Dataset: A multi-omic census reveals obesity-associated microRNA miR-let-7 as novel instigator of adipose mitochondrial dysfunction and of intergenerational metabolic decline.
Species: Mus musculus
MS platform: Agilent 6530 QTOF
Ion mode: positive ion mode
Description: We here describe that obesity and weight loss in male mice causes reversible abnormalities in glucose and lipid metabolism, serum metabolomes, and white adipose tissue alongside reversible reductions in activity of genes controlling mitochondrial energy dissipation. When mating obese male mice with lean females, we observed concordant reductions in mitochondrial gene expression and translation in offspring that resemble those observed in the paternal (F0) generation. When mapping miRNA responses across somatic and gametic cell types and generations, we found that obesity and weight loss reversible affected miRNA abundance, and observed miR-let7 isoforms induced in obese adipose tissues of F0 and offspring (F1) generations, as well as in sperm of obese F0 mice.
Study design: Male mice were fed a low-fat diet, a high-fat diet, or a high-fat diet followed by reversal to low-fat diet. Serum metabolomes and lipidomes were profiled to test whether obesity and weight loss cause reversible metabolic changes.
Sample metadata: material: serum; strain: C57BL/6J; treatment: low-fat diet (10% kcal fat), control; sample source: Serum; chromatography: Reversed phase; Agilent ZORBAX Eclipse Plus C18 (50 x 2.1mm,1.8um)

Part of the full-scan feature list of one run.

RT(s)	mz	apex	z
209	204.041	1.3e3	-
209	407.068	8.2e2	-
209	795.429	7.9e2	1
209	791.140	7.2e2	-
210	266.011	3.2e3	-
210	550.163	2.8e3	1
210	105.066	2.5e3	-
210	385.084	2.4e3	1
210	534.193	1.9e3	1
210	520.204	1.3e3	-
210	594.129	1.2e3	-
210	369.113	1.1e3	-
210	397.112	6.8e2	-
210	250.039	1.4e3	-
210	119.075	9.8e2	-
210	79.055	1.0e3	-
211	257.971	7.0e2	-
212	180.990	8.2e2	-
212	139.967	9.6e2	-
212	321.058	7.4e2	-
213	250.094	2.0e3	-
213	305.086	1.7e3	-
213	159.001	1.2e3	-
213	132.002	6.6e2	-
213	110.010	1.1e3	-
213	159.968	1.1e3	-
213	217.107	9.4e2	-
213	96.962	6.7e2	-
214	142.960	8.1e2	-
214	241.028	8.1e2	-
214	433.670	4.0e3	2
214	343.083	2.4e3	-
214	418.695	1.9e3	-
214	487.736	1.4e3	2
214	311.071	1.2e3	-
214	419.189	1.0e3	-
214	555.277	9.8e2	-
214	433.171	7.8e2	-
215	373.033	3.4e3	-
215	243.098	2.8e3	-
215	117.055	2.2e3	-
215	425.685	1.9e3	-
215	223.988	1.1e3	-
215	71.050	1.0e3	-
215	128.066	1.0e3	-
215	419.315	9.3e2	-
215	265.081	3.3e3	-
215	168.064	1.4e3	-
215	99.045	1.2e3	-
215	110.014	9.4e2	-
215	151.096	6.9e2	-
216	310.131	1.5e3	-
216	267.097	1.3e3	-
216	401.053	8.7e2	-
216	181.987	7.5e2	-
216	237.087	3.7e3	-
216	370.159	2.5e3	-
216	136.050	2.5e3	-
216	151.035	8.7e2	-
216	329.142	1.4e3	-
216	263.077	8.1e2	-
217	355.077	2.0e3	-
217	199.075	6.8e2	-
217	318.153	3.9e3	-
217	345.987	1.1e3	-
217	124.086	8.9e2	-
217	130.966	6.7e2	-
217	116.070	2.0e3	-
217	402.977	1.0e3	-
217	139.963	9.9e2	-
217	351.998	8.1e2	-
218	201.993	1.7e3	-
218	173.078	2.1e3	-
218	207.986	1.0e3	-
218	181.985	8.6e2	-
218	214.047	8.3e2	-
218	184.985	7.3e2	-
218	131.931	6.8e2	-
218	123.058	6.7e2	-
219	106.086	2.9e3	-
219	276.181	2.7e3	1
219	139.967	8.5e2	-
219	222.104	8.1e2	-
219	110.011	1.2e3	-
219	151.038	1.1e3	-
219	419.319	9.6e2	-
219	151.096	9.3e2	-
219	130.045	9.1e2	-
219	224.126	1.2e3	-
220	191.090	3.6e3	-
220	179.990	2.5e3	-
220	291.098	1.7e3	-
220	262.166	1.4e3	-
220	156.042	1.4e3	-
220	167.013	1.2e3	-
220	247.057	1.3e3	-
220	219.134	1.3e3	-
220	172.956	1.1e3	-
220	334.183	9.2e2	-
220	84.960	8.7e2	-
220	291.156	8.4e2	-
220	145.046	1.1e3	-
220	365.201	1.1e3	-
220	88.510	8.0e2	-
221	407.105	2.5e3	-
221	156.046	1.1e3	-
221	195.995	1.1e3	-
221	109.075	8.4e2	-
221	333.103	2.0e3	-
221	393.136	1.2e3	-
221	98.984	1.2e3	-
221	406.705	8.1e2	-
222	261.097	1.2e3	-
222	339.104	1.2e3	-
222	152.027	6.7e2	-
222	924.014	1.7e3	-
222	233.095	6.9e2	-
222	61.038	6.8e2	-
222	272.112	3.4e3	-
222	221.093	2.4e3	-
222	182.081	2.3e3	-
222	199.142	1.1e3	-
222	116.072	9.4e2	-
223	392.187	1.3e3	-
223	463.192	9.4e2	-
223	142.960	9.2e2	-
223	160.100	8.4e2	-
223	223.992	1.3e3	-
223	159.972	9.1e2	-
223	308.034	2.7e3	-
223	460.194	1.5e3	-
223	202.141	8.7e2	-
224	436.198	1.3e3	-
224	230.138	1.2e3	-
224	200.994	7.8e2	-
224	359.194	1.9e3	-
224	156.042	1.3e3	-
224	139.963	9.5e2	-
224	260.161	7.5e2	-
224	68.994	1.2e3	-
224	159.001	9.5e2	-
224	151.035	9.4e2	-
224	208.134	8.8e2	-
224	113.963	7.6e2	-
224	181.988	6.6e2	-
225	280.138	3.7e3	-
225	318.158	9.6e2	-
225	90.009	8.7e2	-
225	122.964	1.8e3	-
225	199.145	1.2e3	-
225	90.008	1.0e3	-
225	318.096	9.7e2	-
225	130.045	8.9e2	-
225	252.073	1.3e3	-
225	123.056	8.4e2	-
226	216.087	2.5e3	-
226	89.060	3.9e3	-
226	117.039	1.6e3	-
226	240.181	1.4e3	-
226	110.012	1.1e3	-
226	151.094	1.0e3	-
226	134.085	6.7e2	-
226	279.077	2.0e3	-
226	177.111	1.4e3	-
226	107.071	8.8e2	-
226	180.987	7.4e2	-
226	45.034	7.3e2	-
227	145.048	1.4e3	-
227	290.084	8.4e2	-
227	203.138	1.6e3	-
227	195.998	8.4e2	-
227	395.146	7.9e2	-
227	447.183	2.4e3	-
227	103.042	1.6e3	-
227	293.054	1.4e3	-
227	124.030	1.4e3	-
227	189.123	1.3e3	-
227	781.132	1.2e3	-
227	484.752	1.1e3	-
227	477.131	7.7e2	-
228	191.091	3.6e3	-
228	619.117	1.6e3	-
228	472.176	1.0e3	-
228	849.190	9.2e2	-
228	417.060	2.6e3	-
228	178.053	2.5e3	-
228	601.798	9.0e2	-
228	451.132	3.7e3	-
228	387.114	2.3e3	-
228	394.168	8.8e2	-
228	172.960	7.5e2	-
228	88.509	6.7e2	-
229	269.040	2.7e3	-
229	229.154	1.9e3	-
229	362.179	3.7e3	-
229	539.244	1.6e3	-
229	419.320	1.1e3	-
229	180.991	8.4e2	-
229	359.837	8.2e2	-
229	187.089	7.2e2	-
229	185.041	6.7e2	-
229	356.226	2.6e3	1
229	547.232	2.2e3	2
229	532.261	1.9e3	-
229	365.494	1.1e3	3
229	159.969	9.5e2	-
229	419.313	8.9e2	-
229	558.224	6.6e2	-
230	254.139	3.0e3	-
230	272.170	1.7e3	-
230	399.104	1.7e3	-
230	207.114	1.2e3	-
230	312.674	1.1e3	-
230	146.116	9.0e2	-
230	429.151	7.4e2	-
230	234.080	3.1e3	-
230	247.139	2.0e3	-
230	145.046	1.3e3	-
230	480.221	1.2e3	-
230	61.036	7.0e2	-
231	248.097	3.7e3	-
231	110.009	1.1e3	-
231	140.068	3.6e3	-
231	405.197	2.4e3	-
231	149.986	7.4e2	-
232	179.991	2.5e3	-
232	194.120	1.4e3	-
232	154.970	8.7e2	-
232	142.089	7.8e2	-
232	264.127	1.6e3	-
232	123.058	8.5e2	-
232	128.069	7.4e2	-
233	81.938	1.5e3	-
233	90.512	8.8e2	-
233	173.081	2.7e3	-
233	85.028	1.1e3	-
233	184.984	6.7e2	-
233	127.039	6.6e2	-
234	130.045	9.3e2	-
234	116.976	1.4e3	-
234	263.076	8.2e2	-
234	923.259	7.2e2	-
234	157.084	2.8e3	-
234	199.144	2.1e3	-
234	102.127	1.2e3	-
234	115.082	8.9e2	-
234	124.085	7.4e2	-
234	496.154	6.7e2	-
235	110.010	1.4e3	-
235	108.963	6.7e2	-
235	467.102	1.3e3	-
235	195.994	1.1e3	-
235	196.057	8.7e2	-
235	140.961	6.8e2	-
236	445.122	3.7e3	1
236	461.090	1.7e3	-
236	1041.438	8.4e2	-
236	146.077	8.4e2	-
236	322.135	8.1e2	-
236	305.130	7.1e2	-
236	400.255	1.4e3	-
236	172.956	1.2e3	-
236	139.965	9.8e2	-
236	223.064	7.8e2	-
236	316.139	3.9e3	-
237	229.154	1.7e3	-
237	183.986	7.7e2	-
237	384.223	2.6e3	-
237	235.118	1.9e3	-
237	291.091	1.0e3	-
237	231.170	2.2e3	-
237	288.190	2.2e3	-
237	136.051	2.0e3	-
237	156.041	1.2e3	-
237	151.038	9.4e2	-
238	298.098	3.7e3	-
238	301.127	2.5e3	-
238	349.140	2.2e3	-
238	389.135	1.4e3	-
238	165.112	1.3e3	-
238	68.994	7.6e2	-
238	421.149	3.9e3	-
238	304.174	2.5e3	-
238	131.928	8.6e2	-
238	224.131	7.3e2	-
238	130.084	6.8e2	-
238	223.990	1.1e3	-
238	733.094	1.1e3	-
238	419.314	9.3e2	-
238	855.267	7.4e2	-
238	128.069	6.9e2	-
239	709.937	3.0e3	-
239	710.077	2.7e3	-
239	828.092	2.4e3	3
239	89.060	2.2e3	-
239	323.104	2.1e3	-
239	733.225	8.2e2	-
239	855.088	7.2e2	-
239	133.086	3.6e3	-
239	139.052	2.2e3	-
239	177.112	1.6e3	-
239	828.581	1.4e3	-
239	621.441	9.7e2	-
239	327.958	9.3e2	-
239	709.658	8.0e2	-
239	709.792	2.3e3	-
239	827.927	1.9e3	3
239	710.365	1.7e3	-
239	284.205	1.3e3	-
239	827.758	9.4e2	1
239	993.508	9.2e2	-
239	254.994	8.7e2	-
239	142.961	7.6e2	-
239	149.986	7.4e2	-
240	539.185	1.3e3	-
240	151.035	1.0e3	-
240	116.072	7.5e2	-
240	412.551	7.0e2	-
240	321.152	2.9e3	1
240	223.116	2.7e3	-
240	413.141	2.1e3	-
240	242.011	1.3e3	-
240	129.057	1.3e3	-
240	283.126	8.7e2	-
240	993.727	7.0e2	-
240	585.791	2.6e3	2
240	235.120	1.3e3	-
240	111.046	9.6e2	-
240	166.084	7.6e2	-
240	527.591	3.8e3	3
240	316.196	1.3e3	-
240	298.188	9.1e2	-
241	790.880	4.1e3	2
241	313.067	1.9e3	-
241	307.128	1.2e3	-
241	298.184	6.9e2	-
241	305.023	3.1e3	-
241	841.324	3.0e3	-
241	651.222	2.3e3	-
241	140.068	2.1e3	-
241	447.136	1.7e3	-
241	786.164	1.6e3	1
241	431.169	1.6e3	-
241	530.185	1.1e3	-
241	504.112	1.1e3	-
241	505.113	9.7e2	-
241	203.084	7.5e2	-
241	160.092	4.1e3	-
241	740.359	2.6e3	2
241	208.104	1.9e3	-
241	461.244	1.8e3	2
241	116.060	1.5e3	-
241	493.907	1.4e3	3
241	77.039	1.1e3	-
242	150.525	8.1e2	-
242	925.379	1.8e3	-
242	1012.942	1.5e3	2
242	917.893	3.9e3	2
242	450.219	2.4e3	-
242	449.965	2.2e3	2
242	445.251	1.2e3	-
242	919.400	1.1e3	2
242	928.891	8.2e2	2
242	924.883	7.9e2	-
243	612.267	3.1e3	3
243	284.135	1.2e3	-
243	912.396	9.8e2	-
243	460.201	7.2e2	-
243	463.444	4.0e3	2
243	606.941	3.1e3	3
243	456.208	2.6e3	-
243	459.451	2.2e3	-
243	920.900	1.7e3	-
243	936.870	1.2e3	2
243	661.324	1.2e3	-
243	593.945	1.1e3	-
243	574.291	9.8e2	-
243	263.075	7.2e2	-
243	463.692	3.7e3	2
243	456.203	2.6e3	-
243	455.953	2.4e3	2
243	844.315	1.2e3	1
243	195.077	9.5e2	-
244	601.626	1.3e3	-
244	217.102	1.2e3	-
244	463.195	1.1e3	-
244	561.226	7.9e2	-
244	509.137	7.9e2	-
244	465.175	3.7e3	-
244	230.061	2.0e3	-
244	419.316	8.3e2	-
244	283.127	2.8e3	-
244	100.157	1.2e3	-
244	391.170	1.1e3	-
244	613.270	1.1e3	-
244	859.387	9.2e2	2
244	423.192	8.7e2	-
244	142.061	7.8e2	-
244	113.963	7.3e2	-
245	385.217	1.7e3	-
